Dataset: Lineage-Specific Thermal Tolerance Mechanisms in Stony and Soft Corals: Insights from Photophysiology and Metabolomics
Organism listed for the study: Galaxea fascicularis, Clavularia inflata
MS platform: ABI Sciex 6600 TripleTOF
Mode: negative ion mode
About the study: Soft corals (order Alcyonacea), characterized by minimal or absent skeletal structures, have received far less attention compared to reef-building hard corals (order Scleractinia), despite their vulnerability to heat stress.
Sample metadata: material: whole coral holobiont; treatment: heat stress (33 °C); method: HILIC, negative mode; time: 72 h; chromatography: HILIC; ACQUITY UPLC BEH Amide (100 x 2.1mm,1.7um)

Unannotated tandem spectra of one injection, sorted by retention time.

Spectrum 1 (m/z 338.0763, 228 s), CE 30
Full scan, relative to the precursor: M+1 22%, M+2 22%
mz,intensity
248.9826,100
80.9633,49
59.0163,30
136.9947,28
248.9704,19
141.0166,14

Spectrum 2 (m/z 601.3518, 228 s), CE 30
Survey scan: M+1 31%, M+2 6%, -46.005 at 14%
mz,intensity
601.3558,100
557.3300,77
513.2962,10
557.2861,5

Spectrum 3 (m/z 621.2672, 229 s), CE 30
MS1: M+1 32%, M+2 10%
mz,intensity
577.2480,100
621.2723,43
577.3203,5

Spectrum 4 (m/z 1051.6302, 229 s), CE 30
mz,intensity
1051.6301,100
795.4016,9
823.4362,4
577.2402,2

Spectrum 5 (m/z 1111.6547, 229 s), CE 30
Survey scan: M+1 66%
mz,intensity
1051.6311,100

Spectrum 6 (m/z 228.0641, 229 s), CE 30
mz,intensity
79.9580,100
154.0330,49
106.9832,36
60.9951,29
59.0165,24
81.9548,16
151.0311,6
80.9657,6
106.9974,5

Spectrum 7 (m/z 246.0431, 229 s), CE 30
mz,intensity
94.0271,100
156.0702,43

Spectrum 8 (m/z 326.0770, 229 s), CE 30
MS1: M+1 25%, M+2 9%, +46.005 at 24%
mz,intensity
159.0140,100
59.0121,24
183.1533,6

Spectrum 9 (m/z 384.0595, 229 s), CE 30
mz,intensity
217.0017,100
173.0147,28
59.0156,24
156.9805,6
217.0230,5

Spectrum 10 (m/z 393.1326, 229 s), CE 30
mz,intensity
152.0355,100
59.0134,24

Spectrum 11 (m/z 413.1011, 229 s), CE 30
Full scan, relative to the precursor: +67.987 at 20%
mz,intensity
59.0143,100
168.0716,84
150.0566,80
61.9904,51
138.0546,51
152.0330,27

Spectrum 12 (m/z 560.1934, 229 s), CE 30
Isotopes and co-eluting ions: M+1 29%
mz,intensity
226.0754,100
152.0373,68
226.0676,50

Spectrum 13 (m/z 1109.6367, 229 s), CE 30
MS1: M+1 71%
mz,intensity
1049.6322,100
1049.5974,92
1049.6884,11

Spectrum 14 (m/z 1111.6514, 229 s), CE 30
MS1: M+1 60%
mz,intensity
1051.6409,100

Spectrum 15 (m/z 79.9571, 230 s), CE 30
mz,intensity
61.9904,100

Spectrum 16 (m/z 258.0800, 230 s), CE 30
mz,intensity
184.0415,100
59.0128,85
182.0469,66
82.9607,50
61.9876,39
81.9498,22
61.9927,19

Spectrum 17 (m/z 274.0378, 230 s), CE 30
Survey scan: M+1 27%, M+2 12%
mz,intensity
106.9808,100
145.0580,11
87.0549,4

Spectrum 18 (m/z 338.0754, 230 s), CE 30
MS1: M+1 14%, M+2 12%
mz,intensity
136.9931,100
248.9746,97
59.0147,62
141.0200,45
80.9631,34
248.9898,30
80.9679,17
78.9817,17

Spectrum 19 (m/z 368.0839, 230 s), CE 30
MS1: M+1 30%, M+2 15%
mz,intensity
201.0268,100
59.0147,46
157.0342,13

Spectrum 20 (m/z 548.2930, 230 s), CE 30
mz,intensity
548.2891,100
461.2596,64
152.9932,58
78.9574,11

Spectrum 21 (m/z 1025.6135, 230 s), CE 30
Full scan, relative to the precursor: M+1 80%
mz,intensity
797.3949,100
769.4014,30
559.1795,19

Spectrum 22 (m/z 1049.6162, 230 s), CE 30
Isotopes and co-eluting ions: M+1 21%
mz,intensity
1049.6227,100
795.4287,12
1025.5819,11
559.2044,4
106.9749,2

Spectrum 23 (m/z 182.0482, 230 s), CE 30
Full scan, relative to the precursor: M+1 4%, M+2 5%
mz,intensity
79.9576,100
136.9939,6

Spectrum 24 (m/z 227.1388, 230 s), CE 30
mz,intensity
59.0145,100
153.0385,80
79.9583,69
152.0373,40
60.0170,35
107.9845,4

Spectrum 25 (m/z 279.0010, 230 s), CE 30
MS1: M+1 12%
mz,intensity
136.9902,100
61.9903,91
80.9625,33
162.9535,16

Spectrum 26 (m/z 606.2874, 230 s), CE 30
mz,intensity
546.2684,100
490.2410,37
280.0115,28
403.2075,28
546.2904,26

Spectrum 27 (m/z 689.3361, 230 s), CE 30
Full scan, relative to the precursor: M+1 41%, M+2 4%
mz,intensity
415.1537,100
415.1374,82
619.3377,43
522.2784,40
619.3045,29
397.1384,12

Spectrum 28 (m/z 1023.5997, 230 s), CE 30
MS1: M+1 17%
mz,intensity
1023.6136,100
813.4180,49
769.3466,21
559.1959,13
795.3730,11

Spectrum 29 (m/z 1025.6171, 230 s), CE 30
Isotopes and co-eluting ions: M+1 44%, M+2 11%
mz,intensity
1025.6169,100
559.1885,7
815.4212,5
797.4380,5
797.4092,4
769.3734,3
541.1883,2
1022.3215,1
863.5718,1
797.3729,1
787.3751,1
769.4128,1

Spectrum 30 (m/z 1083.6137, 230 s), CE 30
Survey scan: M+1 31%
mz,intensity
1023.5898,100
1023.6252,87
769.4128,29
1025.6489,24
559.1860,18
795.3987,13
1025.6625,10
1023.6702,5

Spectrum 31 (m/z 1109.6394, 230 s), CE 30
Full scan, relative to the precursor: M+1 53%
mz,intensity
1049.6270,100
1049.5992,52
787.3928,32
1023.6029,22

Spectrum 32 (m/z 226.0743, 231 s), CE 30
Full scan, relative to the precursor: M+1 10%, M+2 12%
mz,intensity
152.0384,100
59.0145,93
79.9574,36

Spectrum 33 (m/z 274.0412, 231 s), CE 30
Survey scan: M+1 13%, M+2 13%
mz,intensity
106.9798,100
106.9883,31
61.9937,23
79.9549,9
59.0113,8

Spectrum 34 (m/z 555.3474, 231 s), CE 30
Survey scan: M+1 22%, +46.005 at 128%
mz,intensity
555.3426,100
257.1634,2
511.3571,2
271.1697,1

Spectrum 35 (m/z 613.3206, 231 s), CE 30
mz,intensity
613.3122,100
401.9911,23

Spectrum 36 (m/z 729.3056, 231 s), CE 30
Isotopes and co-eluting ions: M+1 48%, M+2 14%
mz,intensity
647.3090,100
669.2774,28
613.2656,20
226.0755,16
415.0362,11
647.3352,10

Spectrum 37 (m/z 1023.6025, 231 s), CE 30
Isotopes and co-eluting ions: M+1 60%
mz,intensity
1023.6174,100
541.1567,17
787.3889,16
1005.6497,14
795.4146,9
769.3544,6
769.3817,6
795.3790,3

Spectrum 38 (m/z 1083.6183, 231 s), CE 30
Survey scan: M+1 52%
mz,intensity
1023.6051,100

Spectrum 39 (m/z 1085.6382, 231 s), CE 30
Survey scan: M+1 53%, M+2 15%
mz,intensity
1025.6267,100

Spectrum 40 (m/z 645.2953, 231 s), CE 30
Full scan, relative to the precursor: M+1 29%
mz,intensity
645.3010,100
465.2340,4
329.2535,2
329.2353,1

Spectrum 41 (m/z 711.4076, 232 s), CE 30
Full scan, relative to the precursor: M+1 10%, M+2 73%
mz,intensity
61.9897,100
544.2599,88
152.0460,23
342.9591,17
136.9857,11

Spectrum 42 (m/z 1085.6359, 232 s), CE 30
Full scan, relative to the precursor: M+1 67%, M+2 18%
mz,intensity
1025.6248,100

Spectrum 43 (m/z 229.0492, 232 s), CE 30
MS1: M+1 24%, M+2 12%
mz,intensity
61.9886,100
152.0418,4

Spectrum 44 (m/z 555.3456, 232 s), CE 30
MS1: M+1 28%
mz,intensity
555.3480,100
271.1764,4
253.1614,1
130.0880,1
201.1255,1
370.2419,1

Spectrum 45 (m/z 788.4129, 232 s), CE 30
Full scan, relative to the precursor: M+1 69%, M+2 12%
mz,intensity
788.4127,100
599.3210,13
599.2929,4
152.0399,1

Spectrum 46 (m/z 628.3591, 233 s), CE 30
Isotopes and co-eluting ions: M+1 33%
mz,intensity
628.3634,100
598.3486,11
598.3798,6
610.3361,1
201.0282,1
300.1678,1

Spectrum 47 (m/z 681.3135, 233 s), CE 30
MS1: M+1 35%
mz,intensity
621.2836,100
681.3127,83
599.3116,59
355.0258,17
599.3468,9
355.0134,8
621.3339,7
337.0051,7
599.3655,7

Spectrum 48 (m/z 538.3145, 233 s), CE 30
mz,intensity
153.0088,100

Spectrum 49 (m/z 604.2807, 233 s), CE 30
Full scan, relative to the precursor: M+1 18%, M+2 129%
mz,intensity
517.2435,100
152.9958,91
604.2797,72
544.2440,68
499.2213,33

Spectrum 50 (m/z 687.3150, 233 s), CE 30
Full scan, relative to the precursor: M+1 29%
mz,intensity
415.1430,100

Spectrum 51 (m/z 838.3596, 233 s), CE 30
mz,intensity
794.3492,100

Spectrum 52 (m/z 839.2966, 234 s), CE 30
mz,intensity
779.2857,100
719.2570,85

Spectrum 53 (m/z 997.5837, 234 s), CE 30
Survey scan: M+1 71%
mz,intensity
769.3761,100
997.5881,82
979.6192,36

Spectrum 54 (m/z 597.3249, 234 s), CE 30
mz,intensity
553.3292,100
281.2466,95
417.2462,58
152.9942,42
553.3098,37
496.8596,32
315.0485,28
241.0054,22
241.0155,22

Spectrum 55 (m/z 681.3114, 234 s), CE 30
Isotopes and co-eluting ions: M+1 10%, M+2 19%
mz,intensity
621.2797,100
599.3141,44
565.2568,19
355.0275,17
621.3203,9
599.3318,9
415.0449,7

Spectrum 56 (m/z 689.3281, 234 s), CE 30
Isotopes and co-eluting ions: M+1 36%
mz,intensity
415.1438,100
397.1330,66
671.2819,15
689.3279,12
273.1801,10
129.0560,8
291.2021,8
89.0238,6
291.1872,5

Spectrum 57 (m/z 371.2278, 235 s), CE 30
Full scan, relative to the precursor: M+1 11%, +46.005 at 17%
mz,intensity
371.2318,100
130.0868,25
270.2231,24
59.0147,16
256.1990,6
157.1326,5

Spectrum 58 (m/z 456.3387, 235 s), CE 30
mz,intensity
144.1147,100
186.1183,76
230.1110,51
230.1235,34
131.0849,25
127.0536,13

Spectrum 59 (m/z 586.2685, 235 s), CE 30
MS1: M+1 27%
mz,intensity
499.2513,100
152.9955,28
586.2744,12
499.2079,7

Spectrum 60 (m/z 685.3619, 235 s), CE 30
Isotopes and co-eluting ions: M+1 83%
mz,intensity
685.3583,100
61.9904,3

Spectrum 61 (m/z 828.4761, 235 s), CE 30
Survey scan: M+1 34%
mz,intensity
828.4797,100
798.4654,3
825.8282,1
768.4636,1

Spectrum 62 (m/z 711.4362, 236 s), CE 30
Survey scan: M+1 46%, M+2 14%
mz,intensity
711.4393,100
141.0225,1

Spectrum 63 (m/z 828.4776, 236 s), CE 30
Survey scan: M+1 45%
mz,intensity
828.4801,100
798.4637,2
798.4890,1
768.4603,1

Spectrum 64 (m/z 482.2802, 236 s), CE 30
mz,intensity
395.2531,100
78.9595,7

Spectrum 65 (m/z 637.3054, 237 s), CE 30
mz,intensity
637.2993,100
593.2680,13
577.3165,6
201.1007,2

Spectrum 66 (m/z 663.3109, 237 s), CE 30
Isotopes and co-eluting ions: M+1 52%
mz,intensity
663.3126,100
241.0049,5

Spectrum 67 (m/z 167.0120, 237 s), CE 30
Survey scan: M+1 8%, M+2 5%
mz,intensity
80.9647,100
79.9562,12
120.9477,9
151.0553,5

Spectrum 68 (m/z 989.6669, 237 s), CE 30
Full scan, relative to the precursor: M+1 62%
mz,intensity
989.6804,100
989.7820,5
989.5811,2
989.7533,1

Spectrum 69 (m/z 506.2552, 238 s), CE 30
mz,intensity
359.1331,100
462.2317,85
376.1558,82
180.0548,64
279.1292,53
226.1167,24

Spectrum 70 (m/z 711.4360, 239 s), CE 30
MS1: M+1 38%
mz,intensity
711.4425,100
709.1858,1
580.3229,1
498.2981,1

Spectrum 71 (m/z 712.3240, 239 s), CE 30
mz,intensity
712.3322,100
668.2998,4

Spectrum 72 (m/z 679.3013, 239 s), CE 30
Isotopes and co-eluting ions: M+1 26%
mz,intensity
679.3070,100
661.2983,37
470.1487,31
481.2395,11
345.2387,8
241.0130,7
259.0252,6
501.2619,5
315.0494,4
661.3380,3
152.9934,3
309.1074,2
297.0293,2
387.0736,2

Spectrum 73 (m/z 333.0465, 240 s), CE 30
mz,intensity
333.0465,100
216.9976,47
174.9927,42
59.0155,36
241.0057,22
314.9608,21
173.0136,18
296.9614,15
240.9948,12
96.9595,12
296.9763,10
272.9645,10
270.9766,10
230.9490,9

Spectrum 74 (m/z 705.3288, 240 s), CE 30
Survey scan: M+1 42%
mz,intensity
415.1444,100
307.1904,94
289.1778,50
705.3211,25
397.1292,19
397.1475,16
179.0520,13
119.0411,5

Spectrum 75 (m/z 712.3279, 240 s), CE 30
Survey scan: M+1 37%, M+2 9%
mz,intensity
712.3284,100
668.3049,3

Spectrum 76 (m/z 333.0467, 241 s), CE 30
mz,intensity
333.0458,100
272.9639,22
174.9920,21
217.0046,17
96.9601,13
59.0146,12
296.9671,12
241.0063,10
228.8022,9
138.9717,8
173.0165,8
228.1532,7
254.9584,6
156.9787,6

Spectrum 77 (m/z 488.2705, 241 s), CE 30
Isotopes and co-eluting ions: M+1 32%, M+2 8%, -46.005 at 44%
mz,intensity
444.2400,100
400.2059,23
130.0595,14
400.2372,11
61.9859,8

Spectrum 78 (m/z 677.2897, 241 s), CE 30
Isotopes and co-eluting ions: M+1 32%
mz,intensity
677.2827,100
470.1691,42
659.2863,41
309.1236,11
259.0209,3

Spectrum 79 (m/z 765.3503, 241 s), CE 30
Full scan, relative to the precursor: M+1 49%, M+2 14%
mz,intensity
705.3295,100
415.1443,98
307.1816,60
397.1385,25
705.2974,19
705.3934,16
705.2872,6

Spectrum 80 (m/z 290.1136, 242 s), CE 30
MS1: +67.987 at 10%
mz,intensity
73.0384,100
131.0466,89

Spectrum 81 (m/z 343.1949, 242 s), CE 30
mz,intensity
201.0228,100
59.0142,53
283.2599,40
130.0861,25
157.0384,22
115.0814,8
115.0935,8
216.9652,7

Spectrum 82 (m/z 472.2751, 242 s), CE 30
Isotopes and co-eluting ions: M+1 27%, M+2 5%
mz,intensity
428.2551,100
186.1226,14
472.2735,8
336.8952,7
442.2734,6

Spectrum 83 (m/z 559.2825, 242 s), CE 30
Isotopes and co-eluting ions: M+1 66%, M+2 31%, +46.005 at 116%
mz,intensity
559.2835,100
559.3077,40

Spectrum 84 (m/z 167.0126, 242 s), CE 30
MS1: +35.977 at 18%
mz,intensity
80.9662,100

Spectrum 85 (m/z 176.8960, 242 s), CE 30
mz,intensity
159.8926,100
59.0143,71
114.9683,64
76.9723,23

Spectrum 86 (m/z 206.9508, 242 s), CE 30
mz,intensity
166.9416,100
105.0224,63

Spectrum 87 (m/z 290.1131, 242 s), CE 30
mz,intensity
73.0422,100

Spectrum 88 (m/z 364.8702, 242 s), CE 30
mz,intensity
59.0139,100

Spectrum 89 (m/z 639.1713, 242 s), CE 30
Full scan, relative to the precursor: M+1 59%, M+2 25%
mz,intensity
492.1774,100
493.1636,15
579.1779,8

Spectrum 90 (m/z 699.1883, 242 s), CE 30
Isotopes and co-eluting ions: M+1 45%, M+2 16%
mz,intensity
551.2029,100
492.1825,63
519.1572,59
580.1492,57
551.1884,56
535.1714,55
492.1653,31

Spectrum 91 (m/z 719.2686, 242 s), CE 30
mz,intensity
719.2720,100
